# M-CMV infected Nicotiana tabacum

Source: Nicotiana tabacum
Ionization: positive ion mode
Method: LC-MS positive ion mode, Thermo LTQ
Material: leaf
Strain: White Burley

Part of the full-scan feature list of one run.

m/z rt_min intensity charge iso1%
518.9 0.60 6.2e4 1 53
520.8 0.60 5.4e4 1 43
284.8 0.60 5.1e4 1 30
187.0 0.60 4.6e4 - -
350.9 0.60 4.2e4 1 28
437.0 0.60 3.9e4 - -
253.0 0.60 3.8e4 - -
564.8 0.60 3.5e4 1 46
298.7 0.60 3.1e4 - -
604.8 0.60 2.9e4 - -
367.0 0.60 2.9e4 - -
652.8 0.60 2.2e4 - -
522.9 0.60 2.1e4 - -
854.9 0.60 2.0e4 - -
536.9 0.60 1.9e4 - -
699.0 0.60 1.7e4 - -
453.0 0.60 1.6e4 - -
688.0 0.60 1.6e4 - -
664.9 0.60 1.5e4 - -
408.9 0.60 1.4e4 - -
619.7 0.60 1.3e4 - -
323.0 0.61 6.2e4 - -
239.0 0.61 4.1e4 - -
434.9 0.61 4.0e4 - -
188.9 0.61 3.4e4 - -
451.0 0.61 3.3e4 - -
172.0 0.61 2.7e4 - -
620.8 0.61 2.6e4 - -
688.7 0.61 2.5e4 1 58
648.7 0.61 2.3e4 - -
353.0 0.61 2.0e4 - -
733.6 0.61 1.9e4 - -
690.8 0.61 1.8e4 - -
695.8 0.61 1.8e4 - -
325.2 0.61 1.7e4 - -
816.7 0.61 1.6e4 - -
856.6 0.61 1.5e4 - -
736.8 0.61 1.4e4 - -
728.6 0.61 1.4e4 - -
406.8 0.61 6.0e4 - -
420.8 0.61 4.8e4 - -
337.0 0.61 4.3e4 - -
740.4 0.61 3.8e4 1 47
686.6 0.61 3.5e4 - -
602.6 0.61 3.3e4 1 60
770.6 0.61 2.6e4 - -
673.0 0.61 2.2e4 - -
506.9 0.61 2.1e4 - -
832.8 0.61 1.7e4 - -
824.8 0.61 1.5e4 - -
828.9 0.61 1.4e4 - -
818.8 0.61 1.4e4 - -
729.6 0.61 1.4e4 - -
656.6 0.62 6.1e4 1 45
490.9 0.62 5.3e4 - -
742.7 0.62 4.8e4 - -
574.8 0.62 4.5e4 - -
658.6 0.62 4.5e4 - -
740.6 0.62 4.4e4 1 41
672.7 0.62 4.3e4 - -
824.5 0.62 4.0e4 - -
588.8 0.62 3.9e4 - -
825.7 0.62 3.5e4 1 45
786.5 0.62 3.0e4 - -
642.8 0.62 2.2e4 - -
660.7 0.62 2.1e4 - -
937.5 0.62 2.1e4 1 51
726.8 0.62 2.1e4 - -
810.7 0.62 2.1e4 - -
758.6 0.62 2.0e4 - -
756.5 0.62 2.0e4 - -
908.5 0.62 1.9e4 - -
788.6 0.62 1.8e4 - -
978.8 0.62 1.8e4 1 70
910.7 0.62 1.8e4 - -
783.3 0.62 1.6e4 - -
872.5 0.62 1.6e4 - -
622.2 0.62 1.3e4 - -
80.2 0.62 1.3e4 - -
625.9 0.63 4.0e4 - -
838.1 0.63 3.0e4 - -
510.8 0.63 2.9e4 - -
548.7 0.63 6.9e4 - -
526.8 0.63 6.6e4 - -
880.5 0.63 6.5e4 - -
630.6 0.63 6.4e4 1 21
714.6 0.63 5.5e4 1 44
275.0 0.63 5.4e4 - -
802.6 0.63 5.1e4 - -
716.7 0.63 5.0e4 - -
442.8 0.63 4.9e4 - -
800.6 0.63 4.4e4 - -
879.5 0.63 4.2e4 - -
884.6 0.63 4.2e4 1 31
753.6 0.63 4.2e4 - -
718.6 0.63 4.1e4 - -
886.6 0.63 3.9e4 - -
610.6 0.63 3.7e4 - -
966.3 0.63 3.7e4 1 48
634.7 0.63 3.6e4 - -
962.4 0.63 3.3e4 - -
798.6 0.63 3.3e4 - -
694.6 0.63 3.1e4 - -
964.5 0.63 3.0e4 1 93
550.8 0.63 2.9e4 - -
589.6 0.63 2.8e4 - -
588.4 0.63 2.8e4 - -
968.4 0.63 2.7e4 - -
382.9 0.63 2.6e4 - -
921.6 0.63 2.6e4 1 84
678.6 0.63 2.5e4 - -
594.6 0.63 2.4e4 1 46
466.9 0.63 2.3e4 - -
961.7 0.63 2.1e4 - -
259.0 0.63 2.1e4 - -
360.9 0.63 2.0e4 - -
86.9 0.63 1.9e4 - -
841.5 0.63 1.7e4 1 69
586.5 0.63 1.7e4 - -
864.4 0.63 1.7e4 - -
846.7 0.63 1.6e4 - -
755.5 0.63 1.3e4 - -
358.8 0.64 7.0e4 - -
191.0 0.64 5.4e4 - -
714.0 0.64 4.5e4 - -
752.7 0.64 4.2e4 - -
294.9 0.64 3.8e4 - -
426.9 0.64 3.7e4 - -
778.5 0.64 3.3e4 1 33
874.8 0.64 3.3e4 - -
671.6 0.64 3.3e4 - -
258.4 0.64 3.1e4 - -
764.6 0.64 3.1e4 - -
610.9 0.64 3.0e4 1 63
668.7 0.64 2.9e4 - -
923.6 0.64 2.9e4 1 84
378.9 0.64 2.8e4 - -
784.6 0.64 2.8e4 - -
799.8 0.64 2.7e4 - -
669.8 0.64 2.7e4 - -
780.6 0.64 2.5e4 - -
675.8 0.64 2.4e4 1 45
830.6 0.64 2.4e4 - -
696.9 0.64 2.4e4 1 65
762.6 0.64 2.4e4 1 62
959.7 0.64 2.3e4 - -
862.5 0.64 2.1e4 - -
681.0 0.64 2.0e4 - -
915.5 0.64 2.0e4 - -
759.6 0.64 2.0e4 - -
790.6 0.64 1.9e4 1 73
838.7 0.64 1.9e4 - -
946.0 0.64 1.9e4 - -
667.9 0.64 1.9e4 - -
596.8 0.64 1.8e4 1 57
958.5 0.64 1.8e4 - -
661.6 0.64 1.7e4 - -
610.0 0.64 1.6e4 - -
930.5 0.64 1.6e4 - -
971.2 0.64 1.5e4 - -
936.7 0.64 1.5e4 - -
823.3 0.64 1.5e4 - -
720.7 0.64 1.4e4 - -
345.0 0.64 1.3e4 - -
516.8 0.64 1.3e4 - -
282.9 0.64 5.8e4 - -
616.7 0.64 5.4e4 1 32
450.8 0.64 5.4e4 - -
366.8 0.64 5.3e4 - -
702.7 0.64 4.0e4 - -
536.7 0.64 3.9e4 1 40
211.0 0.64 3.2e4 - -
704.7 0.64 3.0e4 - -
608.6 0.64 2.9e4 - -
877.9 0.64 2.8e4 - -
343.1 0.64 2.7e4 1 34
748.5 0.64 2.7e4 - -
622.7 0.64 2.5e4 - -
916.4 0.64 2.4e4 1 74
751.5 0.64 2.2e4 - -
583.8 0.64 2.2e4 - -
999.7 0.64 2.1e4 - -
706.6 0.64 2.1e4 - -
869.6 0.64 2.0e4 - -
664.0 0.64 2.0e4 - -
792.7 0.64 1.9e4 - -
861.5 0.64 1.8e4 - -
955.9 0.64 1.8e4 - -
940.1 0.64 1.8e4 - -
991.3 0.64 1.8e4 - -
961.0 0.64 1.7e4 - -
949.6 0.64 1.7e4 - -
852.3 0.64 1.7e4 - -
771.6 0.64 1.7e4 - -
998.3 0.64 1.7e4 - -
579.3 0.64 1.7e4 - -
707.9 0.64 1.6e4 - -
782.7 0.64 1.6e4 - -
834.8 0.64 1.5e4 - -
693.8 0.64 1.4e4 - -
747.5 0.64 1.3e4 - -
848.4 0.64 1.3e4 - -
662.8 0.64 1.3e4 - -
399.3 0.65 7.1e4 - -
223.1 0.65 6.4e4 - -
173.1 0.65 5.4e4 - -
881.9 0.65 3.0e4 - -
955.4 0.65 2.9e4 - -
100.0 0.65 2.8e4 - -
987.0 0.65 2.8e4 - -
197.1 0.65 2.7e4 - -
342.3 0.65 2.6e4 - -
992.8 0.65 2.5e4 - -
222.2 0.65 2.4e4 - -
927.6 0.65 2.2e4 1 65
826.0 0.65 2.1e4 - -
810.1 0.65 2.1e4 - -
972.4 0.65 2.0e4 - -
701.5 0.65 1.9e4 - -
913.7 0.65 1.9e4 - -
577.2 0.65 1.9e4 - -
835.7 0.65 1.9e4 - -
600.4 0.65 1.8e4 - -
989.5 0.65 1.8e4 1 64
540.8 0.65 1.8e4 - -
919.8 0.65 1.7e4 - -
902.2 0.65 1.7e4 - -
939.3 0.65 1.7e4 - -
941.6 0.65 1.7e4 - -
906.4 0.65 1.7e4 1 51
951.0 0.65 1.7e4 - -
891.6 0.65 1.6e4 - -
929.9 0.65 1.5e4 - -
745.9 0.65 1.5e4 - -
821.4 0.65 1.5e4 - -
997.1 0.65 1.5e4 - -
814.1 0.65 1.4e4 - -
833.9 0.65 1.4e4 - -
906.9 0.65 1.4e4 - -
898.2 0.65 1.3e4 - -
267.0 0.66 5.2e4 - -
294.0 0.66 4.6e4 - -
266.0 0.66 3.5e4 - -
265.1 0.66 2.2e4 - -
371.1 0.66 2.0e4 - -
904.7 0.66 1.3e4 - -
320.0 0.66 3.6e4 - -
333.1 0.66 1.4e4 - -
89.0 0.67 2.8e4 - -
338.3 0.68 6.5e4 - -
373.3 0.68 6.2e4 - -
277.1 0.68 5.5e4 - -
220.0 0.68 5.5e4 - -
306.4 0.68 1.9e4 - -
355.4 0.68 4.2e4 - -
221.2 0.68 1.7e4 - -
251.0 0.68 1.5e4 - -
289.2 0.68 1.4e4 - -
86.0 0.68 1.4e4 - -
285.4 0.69 2.3e4 - -
327.8 0.69 1.5e4 1 24
337.1 0.69 1.3e4 - -
300.0 0.69 1.3e4 - -
176.0 0.70 6.9e4 - -
286.2 0.70 6.1e4 - -
332.1 0.70 5.9e4 - -
194.9 0.70 5.6e4 - -
152.1 0.70 4.7e4 - -
334.2 0.70 2.7e4 - -
367.3 0.70 2.3e4 - -
368.0 0.70 2.2e4 - -
246.1 0.70 1.5e4 - -
141.1 0.70 1.4e4 - -
252.3 0.70 1.4e4 - -
166.1 0.71 6.2e4 - -
177.1 0.71 4.2e4 1 22
203.1 0.71 4.1e4 - -
325.0 0.71 3.6e4 1 20
114.1 0.71 1.9e4 - -
213.1 0.71 1.9e4 - -
97.0 0.71 1.8e4 - -
349.4 0.71 1.7e4 - -
136.3 0.71 3.6e4 - -
249.2 0.71 1.8e4 - -
159.1 0.71 1.7e4 - -
310.3 0.72 4.6e4 1 20
180.1 0.72 4.5e4 - -
129.1 0.72 3.6e4 - -
100.0 0.72 3.6e4 - -
222.1 0.72 3.0e4 - -
101.0 0.73 3.0e4 - -
127.1 0.73 2.7e4 - -
91.9 0.73 1.9e4 - -
247.2 0.73 1.6e4 - -
179.2 0.73 4.8e4 - -
110.1 0.73 4.2e4 - -
360.2 0.73 3.9e4 - -
161.1 0.73 3.1e4 - -
358.4 0.73 2.1e4 - -
373.4 0.74 6.1e4 - -
110.9 0.74 3.4e4 - -
125.0 0.74 2.5e4 - -
200.0 0.74 1.8e4 - -
372.3 0.74 1.5e4 - -
376.3 0.74 1.3e4 - -
231.0 0.75 7.1e4 1 18
113.0 0.75 2.0e4 - -
532.2 0.75 1.7e4 1 25
230.3 0.75 1.3e4 - -
850.0 0.75 5.9e4 1 39
308.0 0.75 4.2e4 - -
394.1 0.75 1.9e4 - -
439.3 0.75 1.7e4 1 41
340.1 0.75 1.6e4 - -
790.0 0.75 1.6e4 - -
455.3 0.75 1.3e4 1 13
370.1 0.76 6.3e4 - -
234.2 0.76 4.0e4 - -
849.4 0.76 3.1e4 - -
162.3 0.76 2.3e4 - -
515.0 0.76 1.8e4 1 28
201.1 0.76 1.8e4 - -
269.2 0.76 1.5e4 - -
687.8 0.76 4.1e4 - -
525.8 0.76 2.8e4 - -
235.2 0.76 1.4e4 - -
99.0 0.77 2.5e4 - -
369.4 0.77 2.0e4 - -
115.1 0.78 2.2e4 - -
228.1 0.79 2.9e4 - -
309.9 0.80 1.7e4 - -
401.6 0.80 6.7e4 1 13
215.1 0.80 2.8e4 - -
295.9 0.80 2.4e4 - -
231.0 0.80 1.9e4 - -
302.1 0.80 1.4e4 - -
316.2 0.80 1.4e4 - -
263.2 0.80 1.3e4 - -
330.1 0.80 1.3e4 - -
224.2 0.81 3.1e4 - -
295.3 0.81 2.2e4 - -
247.3 0.81 2.1e4 - -
324.9 0.81 1.7e4 - -
240.1 0.81 1.6e4 - -
474.9 0.82 2.6e4 1 25
589.5 0.82 1.5e4 - -
269.2 0.83 2.0e4 - -
154.1 0.84 4.9e4 - -
278.4 0.84 3.7e4 - -
182.1 0.84 4.2e4 - -
306.2 0.84 1.4e4 - -
179.1 0.85 5.7e4 - -
248.0 0.85 4.4e4 - -
143.2 0.85 3.1e4 - -
138.1 0.86 3.4e4 - -
264.3 0.86 3.3e4 - -
206.2 0.86 2.9e4 - -
177.1 0.86 1.7e4 - -
293.2 0.86 1.5e4 - -
190.1 0.86 3.1e4 - -
267.2 0.87 3.8e4 1 27
173.1 0.87 3.0e4 - -
584.0 0.87 2.1e4 1 14
236.1 0.87 1.8e4 - -
320.0 0.87 1.6e4 - -
436.8 0.88 3.1e4 1 16
325.1 0.88 2.1e4 - -
249.1 0.88 1.7e4 - -
157.0 0.88 7.0e4 - -
133.0 0.88 6.5e4 - -
167.0 0.88 4.3e4 - -
472.8 0.88 3.0e4 - -
166.2 0.88 2.6e4 - -
457.0 0.88 2.0e4 1 36
458.9 0.88 1.3e4 - -
456.0 0.88 1.3e4 - -
340.1 0.89 4.9e4 - -
245.2 0.89 2.7e4 - -
214.1 0.89 2.6e4 - -
209.3 0.89 2.4e4 - -
285.6 0.89 2.2e4 - -
162.1 0.89 2.1e4 - -
161.1 0.90 5.2e4 - -
246.2 0.90 2.5e4 - -
269.2 0.90 2.4e4 - -
247.3 0.90 2.3e4 - -
441.0 0.90 1.7e4 - -
610.3 0.90 1.7e4 1 31
208.9 0.91 4.6e4 - -
270.9 0.91 4.4e4 - -
270.0 0.91 3.3e4 - -
369.0 0.91 2.4e4 1 20
330.1 0.92 6.6e4 - -
413.9 0.92 3.4e4 1 18
472.5 0.92 1.5e4 - -
341.2 0.94 3.2e4 - -
218.1 0.94 2.3e4 - -
212.1 0.94 2.2e4 - -
303.3 0.94 2.1e4 - -
88.0 0.95 2.8e4 - -
